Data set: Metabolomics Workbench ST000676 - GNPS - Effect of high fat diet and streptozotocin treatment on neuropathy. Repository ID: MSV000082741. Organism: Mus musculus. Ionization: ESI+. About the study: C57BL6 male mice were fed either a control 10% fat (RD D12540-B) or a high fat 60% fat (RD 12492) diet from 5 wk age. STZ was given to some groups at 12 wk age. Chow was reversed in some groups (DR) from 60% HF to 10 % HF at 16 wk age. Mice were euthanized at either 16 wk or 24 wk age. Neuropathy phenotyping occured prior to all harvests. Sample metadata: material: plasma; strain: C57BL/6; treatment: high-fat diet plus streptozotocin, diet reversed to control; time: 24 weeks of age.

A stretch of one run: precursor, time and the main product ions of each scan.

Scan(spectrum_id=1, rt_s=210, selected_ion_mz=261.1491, peak_mz=np.array([59.063, 98.976, 99.978, 140.004, 141.001, 142.084, 158.996, 159.033, 159.997, 160.032, 164.949, 201.058, 226.145, 243.148, 244.125]), intensity=np.array([0.519, 1.000, 0.486, 0.799, 0.067, 0.067, 0.877, 0.142, 0.285, 0.320, 0.072, 0.120, 0.254, 0.176, 0.396]))

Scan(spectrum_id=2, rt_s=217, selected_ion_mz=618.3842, peak_mz=np.array([88.112, 455.349, 499.141, 500.140, 531.281, 545.155, 545.177, 558.164, 559.176, 583.420, 583.464, 601.360, 601.394, 601.429, 616.412, 618.381]), intensity=np.array([0.158, 0.014, 0.007, 0.009, 0.013, 0.007, 0.014, 0.008, 0.070, 0.006, 0.006, 0.009, 0.006, 0.018, 0.005, 1.000]))

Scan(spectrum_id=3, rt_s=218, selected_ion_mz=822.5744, peak_mz=np.array([184.070, 271.207, 325.265, 335.233, 353.249, 371.260, 389.268, 415.214, 432.256, 565.284, 611.502, 629.515, 744.441, 745.449, 745.475, 787.541, 804.543, 822.572]), intensity=np.array([0.021, 0.012, 0.011, 0.035, 0.206, 0.245, 0.237, 0.043, 0.012, 0.015, 0.013, 0.068, 0.030, 0.026, 0.028, 0.030, 0.024, 1.000]))

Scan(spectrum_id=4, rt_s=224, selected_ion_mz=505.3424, peak_mz=np.array([59.062, 115.085, 149.027, 155.099, 392.287, 392.304, 423.324, 423.343, 488.307, 505.340]), intensity=np.array([0.166, 0.030, 0.029, 0.009, 0.023, 0.007, 0.033, 0.056, 0.010, 1.000]))

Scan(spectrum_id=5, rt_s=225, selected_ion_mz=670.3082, peak_mz=np.array([541.159, 597.225, 653.284, 653.364, 670.313]), intensity=np.array([0.080, 0.205, 1.000, 0.051, 0.246]))

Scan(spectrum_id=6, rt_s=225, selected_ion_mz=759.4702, peak_mz=np.array([184.071, 217.157, 219.170, 220.097, 266.982, 306.103, 413.264, 465.283, 468.217, 483.276, 484.279, 524.273, 630.304, 686.371, 699.399, 742.412, 742.439, 759.465]), intensity=np.array([0.069, 0.051, 0.244, 0.031, 0.126, 0.045, 0.031, 0.035, 0.084, 0.041, 0.028, 0.196, 0.045, 0.073, 0.026, 0.026, 0.028, 1.000]))

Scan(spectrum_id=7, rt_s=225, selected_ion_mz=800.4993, peak_mz=np.array([59.062, 113.132, 149.021, 150.025, 167.035, 168.036, 184.073, 261.147, 279.157, 280.168, 391.285, 392.288, 393.290, 410.277, 698.258, 782.556, 783.561, 800.497]), intensity=np.array([0.029, 0.030, 0.140, 0.048, 0.052, 0.026, 0.022, 0.022, 0.064, 0.051, 0.441, 0.606, 0.375, 0.041, 0.026, 0.024, 0.018, 1.000]))

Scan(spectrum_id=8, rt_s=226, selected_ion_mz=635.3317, peak_mz=np.array([163.112, 215.140, 219.175, 223.052, 241.198, 271.203, 279.109, 335.178, 361.097, 411.070, 417.172, 467.138, 523.203, 579.264, 618.177, 635.328]), intensity=np.array([0.023, 0.010, 0.047, 0.014, 0.012, 0.015, 0.020, 0.019, 0.026, 0.006, 0.006, 0.078, 0.188, 0.289, 0.009, 1.000]))

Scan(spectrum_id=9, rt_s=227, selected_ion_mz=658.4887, peak_mz=np.array([133.062, 133.083, 177.090, 459.254, 556.129, 594.162, 598.424, 617.181, 617.221, 623.503, 641.506, 656.384, 656.433, 658.489]), intensity=np.array([0.015, 0.007, 0.222, 0.023, 0.012, 0.010, 0.008, 0.067, 0.018, 0.008, 0.008, 0.008, 0.011, 1.000]))

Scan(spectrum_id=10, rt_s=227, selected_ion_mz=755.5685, peak_mz=np.array([126.020, 337.252, 355.262, 462.268, 480.278, 498.289, 720.520, 738.534, 755.559]), intensity=np.array([0.037, 0.062, 0.051, 0.266, 1.000, 0.538, 0.025, 0.464, 0.630]))

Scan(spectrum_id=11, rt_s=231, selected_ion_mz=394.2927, peak_mz=np.array([59.064, 113.137, 116.141, 127.086, 149.021, 150.026, 151.029, 152.030, 167.037, 168.040, 169.034, 169.051, 221.000, 281.160, 282.164, 352.992, 377.331, 394.295]), intensity=np.array([0.054, 0.045, 0.064, 0.027, 0.296, 0.349, 0.465, 0.156, 0.119, 0.043, 0.037, 0.043, 0.028, 0.070, 0.056, 0.036, 0.041, 1.000]))

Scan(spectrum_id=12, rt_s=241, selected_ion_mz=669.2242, peak_mz=np.array([59.061, 219.173, 279.096, 413.270, 414.264, 502.870, 535.177, 544.834, 544.900, 580.931, 596.370, 606.892, 606.982, 608.940, 616.168, 625.157, 652.365, 669.228]), intensity=np.array([0.141, 0.576, 0.130, 0.108, 0.034, 0.032, 0.029, 0.045, 0.043, 0.025, 0.200, 0.051, 0.046, 0.036, 0.043, 0.026, 0.026, 1.000]))

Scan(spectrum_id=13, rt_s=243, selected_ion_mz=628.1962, peak_mz=np.array([171.082, 223.064, 266.999, 281.053, 297.081, 341.017, 355.071, 371.102, 429.094, 445.124, 517.249, 569.361, 593.167, 611.161, 611.181, 611.287, 611.314, 628.195]), intensity=np.array([0.050, 0.233, 0.096, 0.157, 0.090, 0.136, 0.769, 1.000, 0.120, 0.249, 0.107, 0.042, 0.047, 0.064, 0.041, 0.137, 0.120, 0.861]))

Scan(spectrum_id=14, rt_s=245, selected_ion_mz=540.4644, peak_mz=np.array([88.116, 102.128, 133.068, 191.105, 253.104, 261.108, 283.054, 389.264, 399.400, 454.259, 454.270, 482.263, 522.463, 523.129, 523.362, 523.386, 523.413, 540.458]), intensity=np.array([0.031, 0.738, 0.072, 0.039, 0.052, 0.077, 0.031, 0.046, 0.052, 0.041, 0.041, 0.043, 0.036, 0.044, 0.071, 0.044, 0.123, 1.000]))

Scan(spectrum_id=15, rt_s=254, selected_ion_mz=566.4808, peak_mz=np.array([88.112, 161.130, 369.352, 479.369]), intensity=np.array([0.232, 0.033, 1.000, 0.047]))

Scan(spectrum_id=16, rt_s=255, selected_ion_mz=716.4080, peak_mz=np.array([119.085, 285.167, 313.130, 381.185, 391.279, 395.203, 411.197, 431.230, 497.200, 539.289, 547.285, 563.285, 565.303, 614.181, 699.374, 699.496, 716.401]), intensity=np.array([0.118, 0.033, 0.018, 0.025, 0.021, 0.032, 0.015, 0.165, 0.044, 0.053, 0.017, 0.111, 0.419, 0.071, 0.759, 0.018, 1.000]))

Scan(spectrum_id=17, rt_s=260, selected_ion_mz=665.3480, peak_mz=np.array([119.086, 131.084, 133.064, 195.117, 235.148, 237.163, 279.120, 307.115, 369.223, 395.194, 411.181, 413.190, 413.216, 429.192, 441.194, 531.268, 545.262, 665.351]), intensity=np.array([0.126, 0.013, 0.121, 0.014, 0.042, 0.210, 0.075, 0.046, 0.015, 0.015, 0.090, 0.024, 0.016, 0.081, 0.082, 0.025, 0.054, 1.000]))

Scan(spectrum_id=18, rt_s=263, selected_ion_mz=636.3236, peak_mz=np.array([589.286, 619.295, 636.326]), intensity=np.array([0.084, 1.000, 0.150]))

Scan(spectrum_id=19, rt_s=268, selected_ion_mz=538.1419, peak_mz=np.array([59.062, 207.030, 223.063, 281.051, 297.082, 299.062, 301.139, 397.363, 397.383, 480.261, 493.908, 503.099, 503.118, 503.377, 520.377, 521.123, 521.387, 538.149]), intensity=np.array([0.048, 0.292, 1.000, 0.815, 0.149, 0.176, 0.033, 0.032, 0.059, 0.060, 0.028, 0.041, 0.040, 0.048, 0.054, 0.503, 0.059, 0.625]))

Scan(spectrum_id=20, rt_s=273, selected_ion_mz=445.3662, peak_mz=np.array([165.089, 167.070, 174.148, 177.090, 185.118, 191.106, 203.107, 221.118, 301.142, 307.302, 311.291, 312.299, 409.346, 427.253, 427.357, 428.335, 428.382, 445.372]), intensity=np.array([0.019, 0.157, 0.013, 0.020, 0.012, 0.015, 0.022, 0.013, 0.015, 0.017, 0.017, 0.044, 0.014, 0.084, 0.264, 0.013, 0.051, 1.000]))

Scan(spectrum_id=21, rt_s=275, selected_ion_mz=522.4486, peak_mz=np.array([59.061, 88.111, 104.105, 132.111, 132.136, 165.090, 184.073, 223.091, 360.328, 399.370, 427.355, 435.345, 445.375, 487.377, 504.354, 505.377, 505.460, 522.451]), intensity=np.array([0.036, 0.636, 0.033, 0.044, 0.141, 0.058, 0.256, 0.030, 0.051, 0.081, 0.104, 0.045, 0.338, 0.854, 0.111, 0.068, 0.038, 1.000]))

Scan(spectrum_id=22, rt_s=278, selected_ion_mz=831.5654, peak_mz=np.array([163.110, 184.073, 219.172, 231.171, 378.154, 378.177, 413.266, 441.298, 484.206, 540.269, 590.248, 646.313, 702.377, 758.428, 758.461, 773.550, 814.465, 814.510]), intensity=np.array([0.064, 0.468, 0.408, 0.207, 0.081, 0.101, 0.811, 0.808, 0.216, 0.184, 0.097, 0.361, 1.000, 0.279, 0.175, 0.097, 0.073, 0.153]))

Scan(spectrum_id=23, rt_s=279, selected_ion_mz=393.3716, peak_mz=np.array([57.071, 67.056, 71.086, 72.090, 109.101, 113.130, 121.024, 149.022, 150.025, 151.028, 167.032, 168.037, 169.038, 262.153, 263.145, 280.160, 281.163, 393.374]), intensity=np.array([0.036, 0.044, 0.044, 0.036, 0.195, 0.035, 0.030, 1.000, 0.879, 0.547, 0.127, 0.141, 0.096, 0.025, 0.034, 0.093, 0.130, 0.284]))

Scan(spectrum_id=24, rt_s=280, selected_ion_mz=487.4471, peak_mz=np.array([59.062, 97.076, 155.075, 203.140, 209.081, 273.107, 301.134, 399.366, 427.222, 427.253, 427.262, 427.276, 427.369, 445.364, 469.362, 469.383, 487.444]), intensity=np.array([0.805, 0.366, 0.068, 0.058, 0.020, 0.090, 0.071, 0.027, 0.112, 0.141, 0.169, 0.056, 0.028, 0.316, 0.891, 0.290, 1.000]))

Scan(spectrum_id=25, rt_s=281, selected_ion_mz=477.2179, peak_mz=np.array([147.118, 159.080, 193.041, 205.039, 213.163, 215.142, 223.052, 243.174, 271.205, 279.114, 305.035, 335.178, 361.098, 417.160, 477.221]), intensity=np.array([0.021, 0.025, 0.030, 0.020, 0.037, 0.115, 0.159, 0.041, 0.201, 0.306, 0.172, 0.633, 0.430, 1.000, 0.074]))

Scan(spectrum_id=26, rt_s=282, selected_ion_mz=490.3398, peak_mz=np.array([100.111, 249.067, 305.131, 361.192, 417.255, 473.318, 490.347]), intensity=np.array([0.021, 0.042, 0.117, 0.477, 0.356, 1.000, 0.109]))

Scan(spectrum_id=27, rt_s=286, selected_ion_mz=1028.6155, peak_mz=np.array([391.284, 509.186, 565.250, 621.312, 638.339, 1028.621]), intensity=np.array([0.026, 0.031, 0.067, 1.000, 0.442, 0.186]))

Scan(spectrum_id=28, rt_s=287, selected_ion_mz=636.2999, peak_mz=np.array([219.173, 267.225, 335.249, 391.290, 392.296, 509.174, 565.235, 565.280, 601.425, 601.451, 601.471, 619.257, 619.297, 619.481, 621.305]), intensity=np.array([0.066, 0.030, 0.056, 0.024, 0.024, 0.128, 0.111, 0.029, 0.045, 0.055, 0.199, 0.091, 0.612, 0.895, 1.000]))

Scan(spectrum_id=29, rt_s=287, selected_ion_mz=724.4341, peak_mz=np.array([102.128, 103.086, 103.131, 104.071, 509.187, 510.188, 511.196, 566.252, 567.255, 621.312, 622.312, 623.316, 683.235, 724.430]), intensity=np.array([0.129, 0.016, 0.038, 0.016, 0.016, 0.021, 0.027, 0.014, 0.024, 0.072, 0.221, 0.581, 0.173, 1.000]))

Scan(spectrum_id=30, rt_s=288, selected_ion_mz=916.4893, peak_mz=np.array([509.185, 565.249, 621.311, 638.338, 916.489]), intensity=np.array([0.041, 0.077, 1.000, 0.491, 0.124]))

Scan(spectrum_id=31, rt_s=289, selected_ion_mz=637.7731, peak_mz=np.array([215.143, 223.052, 271.206, 279.115, 335.178, 397.060, 453.123, 509.186, 565.249, 621.310]), intensity=np.array([0.023, 0.051, 0.059, 0.070, 0.101, 0.024, 0.110, 0.312, 0.344, 1.000]))

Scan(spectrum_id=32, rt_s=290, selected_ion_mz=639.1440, peak_mz=np.array([223.052, 224.055, 271.206, 272.209, 279.115, 280.118, 335.178, 336.181, 453.124, 454.127, 509.186, 510.189, 565.249, 566.251, 621.312, 622.314]), intensity=np.array([0.043, 0.024, 0.038, 0.044, 0.054, 0.042, 0.065, 0.074, 0.063, 0.080, 0.158, 0.212, 0.093, 0.288, 0.121, 1.000]))

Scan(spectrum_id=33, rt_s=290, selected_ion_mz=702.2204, peak_mz=np.array([184.073, 223.062, 266.998, 281.050, 297.084, 315.088, 341.018, 355.069, 371.102, 429.087, 445.119, 519.140, 643.294, 644.297, 651.130, 667.179, 685.189, 702.211]), intensity=np.array([0.029, 0.084, 0.058, 0.103, 0.064, 0.019, 0.171, 0.381, 0.376, 0.271, 0.279, 0.020, 0.213, 0.018, 0.017, 0.105, 0.033, 1.000]))

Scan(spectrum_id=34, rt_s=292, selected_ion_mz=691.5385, peak_mz=np.array([71.061, 184.072, 301.141, 413.267, 691.538]), intensity=np.array([0.022, 0.184, 0.320, 1.000, 0.770]))

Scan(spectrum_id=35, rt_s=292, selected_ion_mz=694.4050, peak_mz=np.array([74.097, 414.270, 415.278, 579.535, 621.313, 653.498, 694.398]), intensity=np.array([0.067, 0.010, 0.012, 0.399, 0.029, 0.008, 1.000]))

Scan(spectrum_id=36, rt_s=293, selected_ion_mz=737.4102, peak_mz=np.array([116.141, 117.102, 184.074, 266.151, 459.407, 478.319, 480.307, 579.549, 621.293, 621.318, 624.333, 643.279, 643.306, 677.218, 677.528, 679.358, 720.547, 737.412]), intensity=np.array([0.025, 0.175, 0.038, 0.013, 0.027, 0.017, 0.012, 0.026, 0.018, 0.026, 0.011, 0.011, 0.019, 0.011, 0.017, 0.023, 0.123, 1.000]))

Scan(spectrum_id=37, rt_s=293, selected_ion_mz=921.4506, peak_mz=np.array([301.141, 643.293, 921.447]), intensity=np.array([0.198, 1.000, 0.734]))

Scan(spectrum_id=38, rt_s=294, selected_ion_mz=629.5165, peak_mz=np.array([239.159, 253.192, 271.205, 301.147, 307.247, 325.239, 325.258, 335.237, 350.339, 351.204, 351.344, 353.249, 371.258, 389.268, 413.274, 611.325, 612.410, 612.445]), intensity=np.array([0.035, 0.093, 0.106, 0.069, 0.056, 0.036, 0.043, 0.115, 0.101, 0.040, 0.192, 0.712, 0.859, 1.000, 0.049, 0.039, 0.036, 0.095]))

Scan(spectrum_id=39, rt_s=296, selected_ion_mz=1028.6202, peak_mz=np.array([391.283, 509.184, 565.249, 621.312, 638.337, 1028.615]), intensity=np.array([0.174, 0.026, 0.064, 1.000, 0.484, 0.320]))

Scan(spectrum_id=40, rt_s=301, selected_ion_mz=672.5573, peak_mz=np.array([253.193, 271.206, 307.239, 325.251, 335.240, 353.246, 371.258, 389.269, 396.292, 414.303, 432.312, 627.416, 637.517, 655.322, 655.426, 655.506, 655.531, 672.554]), intensity=np.array([0.013, 0.010, 0.010, 0.015, 0.026, 0.101, 0.126, 0.138, 0.011, 0.034, 0.137, 0.007, 0.012, 0.008, 0.007, 0.007, 0.016, 1.000]))

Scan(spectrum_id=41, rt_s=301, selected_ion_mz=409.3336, peak_mz=np.array([71.085, 149.022, 150.026, 151.076, 165.090, 167.032, 168.035, 177.087, 219.141, 261.155, 262.151, 265.183, 279.161, 280.165, 321.244, 391.286, 392.289, 409.334]), intensity=np.array([0.044, 0.822, 0.483, 0.036, 0.058, 0.128, 0.051, 0.038, 0.036, 0.022, 0.055, 0.040, 0.077, 0.108, 0.050, 0.039, 1.000, 0.382]))

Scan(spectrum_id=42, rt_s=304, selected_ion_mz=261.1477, peak_mz=np.array([59.064, 98.975, 99.978, 140.004, 141.003, 144.928, 158.999, 159.032, 173.074, 201.022, 201.062, 202.920, 220.067, 220.094, 261.144]), intensity=np.array([0.068, 1.000, 0.132, 0.104, 0.157, 0.106, 0.222, 0.445, 0.058, 0.438, 0.563, 0.063, 0.327, 0.131, 0.606]))

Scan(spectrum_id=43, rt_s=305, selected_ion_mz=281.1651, peak_mz=np.array([121.029, 122.030, 123.033, 149.022, 150.025, 151.027, 205.089, 206.092, 207.091, 281.164]), intensity=np.array([0.040, 0.037, 0.031, 0.541, 0.834, 1.000, 0.041, 0.074, 0.177, 0.273]))

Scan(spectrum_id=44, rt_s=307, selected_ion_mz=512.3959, peak_mz=np.array([125.061, 141.057, 335.336, 375.324, 379.357, 381.327, 389.344, 391.352, 407.356, 417.322, 417.344, 421.366, 435.347, 449.362, 467.378, 495.374, 495.420, 512.396]), intensity=np.array([0.120, 0.082, 0.087, 0.267, 0.105, 0.178, 0.108, 0.215, 0.372, 0.096, 0.114, 0.113, 0.448, 0.292, 0.103, 0.432, 0.150, 1.000]))

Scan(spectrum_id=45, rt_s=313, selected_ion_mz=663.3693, peak_mz=np.array([59.062, 184.073, 273.155, 385.171, 385.304, 495.267, 551.352, 607.383, 663.367]), intensity=np.array([0.214, 0.017, 0.032, 0.037, 0.012, 0.127, 0.090, 0.063, 1.000]))

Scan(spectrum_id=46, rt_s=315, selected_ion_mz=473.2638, peak_mz=np.array([59.062, 147.018, 165.032, 195.094, 301.146, 361.086, 361.194, 413.254, 413.280, 413.330, 414.262, 417.158, 424.389, 473.266]), intensity=np.array([0.146, 0.035, 0.046, 0.005, 0.019, 0.048, 0.007, 0.029, 0.029, 0.015, 0.093, 0.217, 0.007, 1.000]))

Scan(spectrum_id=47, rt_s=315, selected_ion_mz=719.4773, peak_mz=np.array([184.073, 219.174, 278.115, 301.141, 413.264, 441.303, 496.274, 496.297, 616.182, 617.184, 618.200, 646.380, 659.527, 702.447, 719.477]), intensity=np.array([0.428, 0.681, 0.023, 0.043, 0.018, 0.142, 0.069, 0.034, 0.106, 0.579, 0.017, 0.050, 0.027, 0.792, 1.000]))

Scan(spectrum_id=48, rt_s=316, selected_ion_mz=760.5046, peak_mz=np.array([59.062, 184.072, 185.076, 308.296, 309.299, 370.309, 482.408, 549.489, 571.475, 577.493, 601.519, 619.474, 700.475, 701.533, 701.559, 702.565, 743.529, 743.552]), intensity=np.array([0.055, 0.490, 0.060, 0.033, 0.034, 0.025, 0.025, 0.118, 0.027, 0.027, 0.031, 0.112, 0.040, 0.030, 0.070, 1.000, 0.025, 0.069]))

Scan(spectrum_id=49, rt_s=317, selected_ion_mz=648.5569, peak_mz=np.array([159.113, 255.212, 319.240, 337.252, 345.275, 355.263, 372.273, 373.272, 391.284, 613.510, 631.523, 648.553]), intensity=np.array([0.024, 0.022, 0.040, 0.106, 0.028, 0.753, 0.030, 0.849, 1.000, 0.029, 0.172, 0.522]))

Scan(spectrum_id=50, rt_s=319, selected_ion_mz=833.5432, peak_mz=np.array([163.111, 179.105, 184.071, 217.158, 219.173, 235.169, 346.176, 362.170, 564.343, 580.339, 592.270, 648.334, 686.379, 724.547, 742.446, 782.513, 799.518, 833.546]), intensity=np.array([0.016, 0.113, 0.017, 0.052, 0.267, 0.105, 0.051, 0.049, 0.136, 0.017, 0.016, 0.040, 0.014, 0.014, 0.019, 0.043, 0.060, 1.000]))

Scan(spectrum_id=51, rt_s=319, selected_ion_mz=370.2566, peak_mz=np.array([69.071, 86.099, 118.920, 162.944, 201.959, 219.167, 222.019, 240.039, 262.255, 269.112, 286.182, 352.203, 352.242, 353.342, 361.233, 361.252, 361.280, 370.259]), intensity=np.array([0.016, 0.043, 0.035, 0.179, 0.070, 0.022, 0.055, 0.023, 0.206, 0.016, 0.033, 0.009, 0.018, 0.317, 0.028, 0.114, 0.009, 1.000]))

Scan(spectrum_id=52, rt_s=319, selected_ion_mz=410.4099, peak_mz=np.array([57.071, 59.062, 121.028, 132.111, 132.139, 149.021, 150.026, 150.049, 151.028, 168.044, 169.045, 279.159, 280.159, 281.166, 352.352, 393.193, 393.288]), intensity=np.array([0.044, 0.768, 0.054, 0.095, 0.168, 0.427, 0.608, 0.081, 0.407, 0.107, 0.086, 0.028, 0.249, 0.055, 0.201, 0.098, 1.000]))

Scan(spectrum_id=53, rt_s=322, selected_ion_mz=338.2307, peak_mz=np.array([59.062, 60.065, 60.081, 97.098, 149.021, 256.257, 279.105, 279.156, 280.093, 303.305, 321.323]), intensity=np.array([1.000, 0.130, 0.215, 0.022, 0.110, 0.036, 0.022, 0.075, 0.075, 0.023, 0.064]))

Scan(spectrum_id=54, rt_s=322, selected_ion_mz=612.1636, peak_mz=np.array([207.034, 223.063, 248.995, 266.999, 281.051, 281.086, 297.084, 299.058, 355.073, 363.180, 371.097, 373.080, 595.133, 595.155, 595.185, 595.300, 595.341, 612.168]), intensity=np.array([0.120, 0.252, 0.021, 0.022, 0.667, 0.025, 0.455, 0.071, 0.692, 0.062, 0.076, 0.133, 0.092, 0.018, 0.022, 0.029, 0.054, 1.000]))

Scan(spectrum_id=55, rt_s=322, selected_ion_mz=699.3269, peak_mz=np.array([119.085, 301.133, 301.155, 309.162, 522.132, 522.151, 579.531, 579.549, 595.170, 595.185, 601.518, 639.163, 639.189, 640.479, 654.441, 657.161, 682.391, 682.415]), intensity=np.array([0.051, 0.081, 0.041, 0.124, 0.040, 0.161, 0.184, 0.085, 0.029, 0.086, 0.518, 1.000, 0.044, 0.089, 0.360, 0.120, 0.552, 0.092]))

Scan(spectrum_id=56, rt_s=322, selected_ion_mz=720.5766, peak_mz=np.array([184.072, 307.243, 325.247, 335.238, 353.249, 371.248, 391.286, 427.285, 445.289, 463.305, 522.490, 540.500, 544.473, 558.509, 616.178, 621.348, 703.554, 720.566]), intensity=np.array([0.087, 0.036, 0.035, 0.068, 0.092, 0.037, 0.030, 0.062, 0.045, 0.203, 0.038, 0.234, 0.033, 0.302, 0.118, 0.619, 0.351, 1.000]))

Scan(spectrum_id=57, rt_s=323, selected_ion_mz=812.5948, peak_mz=np.array([184.072, 754.537, 812.587]), intensity=np.array([0.127, 1.000, 0.683]))

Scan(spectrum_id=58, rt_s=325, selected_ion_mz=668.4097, peak_mz=np.array([159.079, 215.140, 231.077, 253.120, 309.181, 539.255, 595.320, 623.352, 649.304, 651.378, 668.409]), intensity=np.array([0.065, 0.039, 0.047, 0.073, 0.030, 0.103, 0.457, 0.030, 0.024, 1.000, 0.273]))

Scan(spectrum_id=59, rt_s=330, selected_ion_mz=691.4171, peak_mz=np.array([184.072, 185.075, 186.076, 301.140, 413.267, 673.560, 689.362, 691.410]), intensity=np.array([1.000, 0.304, 0.147, 0.270, 0.838, 0.047, 0.021, 0.553]))

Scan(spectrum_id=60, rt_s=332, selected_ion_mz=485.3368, peak_mz=np.array([59.062, 88.115, 127.094, 201.053, 207.099, 284.283, 467.346, 467.440, 467.458, 468.374]), intensity=np.array([1.000, 0.143, 0.049, 0.124, 0.042, 0.098, 0.361, 0.063, 0.094, 0.126]))

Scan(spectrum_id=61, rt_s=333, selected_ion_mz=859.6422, peak_mz=np.array([413.267, 469.367, 777.535, 859.637]), intensity=np.array([1.000, 0.142, 0.021, 0.711]))

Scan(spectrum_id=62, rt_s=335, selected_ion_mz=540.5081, peak_mz=np.array([59.062, 88.113, 89.114, 191.109, 256.261, 463.361, 464.452, 523.439, 540.505]), intensity=np.array([0.282, 0.111, 0.060, 0.015, 0.017, 0.023, 0.068, 0.073, 1.000]))

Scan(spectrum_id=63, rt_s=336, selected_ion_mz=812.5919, peak_mz=np.array([184.073, 754.537, 804.558, 812.587]), intensity=np.array([0.128, 1.000, 0.117, 0.418]))

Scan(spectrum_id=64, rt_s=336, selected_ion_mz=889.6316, peak_mz=np.array([184.072, 538.297, 752.510, 759.572, 804.570, 805.570, 806.559, 826.529, 827.532, 829.532, 831.544, 831.581, 831.631, 848.550, 871.629, 871.695, 878.581, 889.631]), intensity=np.array([0.022, 0.021, 0.018, 0.766, 0.048, 0.025, 0.062, 0.096, 0.030, 0.022, 0.049, 0.153, 0.022, 0.026, 0.277, 0.039, 0.020, 1.000]))

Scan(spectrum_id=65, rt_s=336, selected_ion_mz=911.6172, peak_mz=np.array([457.223, 516.295, 516.328, 517.309, 643.458, 643.488, 752.492, 752.541, 753.522, 767.445, 767.475, 826.541, 828.536, 829.549, 829.569, 867.534, 880.526, 911.615]), intensity=np.array([0.018, 0.024, 0.013, 0.051, 0.026, 0.013, 0.012, 0.015, 0.036, 0.023, 0.037, 0.332, 0.020, 0.035, 0.013, 0.201, 0.011, 1.000]))

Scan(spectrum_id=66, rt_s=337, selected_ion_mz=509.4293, peak_mz=np.array([59.062, 118.087, 119.025, 151.071, 165.088, 177.096, 187.029, 205.126, 219.138, 231.078, 279.204, 301.143, 391.315, 409.339, 451.352, 451.376, 451.405, 509.434]), intensity=np.array([0.294, 0.025, 0.053, 0.014, 0.022, 0.050, 0.008, 0.008, 0.026, 0.013, 0.029, 0.015, 0.034, 0.012, 0.012, 0.224, 0.043, 1.000]))

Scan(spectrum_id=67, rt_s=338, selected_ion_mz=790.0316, peak_mz=np.array([184.071, 569.457, 570.454, 601.528, 643.471, 644.480, 693.431, 693.459, 694.439, 730.542, 731.545, 732.537, 732.581, 752.521, 753.522, 767.456, 768.469, 790.033]), intensity=np.array([0.124, 0.043, 0.020, 0.036, 0.058, 0.066, 0.020, 0.058, 0.051, 0.073, 1.000, 0.118, 0.020, 0.566, 0.331, 0.070, 0.043, 0.259]))

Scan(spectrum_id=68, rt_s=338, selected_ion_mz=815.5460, peak_mz=np.array([184.072, 219.175, 233.191, 626.521, 632.476, 643.468, 755.508, 756.465, 757.554, 767.475, 768.439, 798.536, 802.525, 802.551, 803.541, 804.555, 805.554, 815.549]), intensity=np.array([0.106, 0.066, 0.026, 0.075, 0.026, 0.088, 0.019, 0.041, 0.094, 0.104, 0.020, 0.040, 0.027, 0.020, 0.064, 0.754, 0.037, 1.000]))

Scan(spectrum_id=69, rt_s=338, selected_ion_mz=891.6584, peak_mz=np.array([184.072, 614.521, 761.591, 804.556, 891.647]), intensity=np.array([0.055, 0.120, 0.036, 1.000, 0.148]))

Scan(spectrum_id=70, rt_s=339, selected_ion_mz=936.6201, peak_mz=np.array([184.072, 693.484, 804.552, 805.562, 827.552, 876.547, 878.573]), intensity=np.array([0.067, 0.024, 0.021, 0.071, 0.025, 0.021, 1.000]))

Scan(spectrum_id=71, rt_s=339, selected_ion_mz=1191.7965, peak_mz=np.array([219.174, 752.520, 753.517, 753.550, 780.542, 784.529, 801.557, 801.629, 804.567, 826.541, 827.530, 827.553, 1191.808]), intensity=np.array([0.181, 0.028, 0.024, 0.022, 0.022, 0.099, 1.000, 0.020, 0.021, 0.119, 0.028, 0.030, 0.327]))

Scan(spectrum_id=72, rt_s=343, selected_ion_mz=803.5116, peak_mz=np.array([203.142, 204.146, 219.174, 220.177, 221.180, 620.475, 730.470, 744.468, 785.528, 786.533, 800.994]), intensity=np.array([0.034, 0.024, 1.000, 0.886, 0.363, 0.117, 0.090, 0.137, 0.022, 0.485, 0.030]))

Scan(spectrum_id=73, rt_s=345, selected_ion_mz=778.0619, peak_mz=np.array([146.981, 184.071, 573.487, 595.470, 719.462, 756.550, 757.559, 758.538, 758.567, 776.052]), intensity=np.array([0.084, 0.096, 0.175, 0.785, 1.000, 0.116, 0.158, 0.037, 0.058, 0.037]))

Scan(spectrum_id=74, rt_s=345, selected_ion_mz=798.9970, peak_mz=np.array([149.023, 184.073, 279.152, 391.287, 408.318, 478.335, 496.331, 496.351, 600.523, 756.551, 757.557, 780.557, 781.546, 781.620, 794.517, 794.547]), intensity=np.array([0.035, 1.000, 0.072, 0.647, 0.058, 0.063, 0.096, 0.368, 0.035, 0.355, 0.356, 0.040, 0.241, 0.080, 0.081, 0.182]))
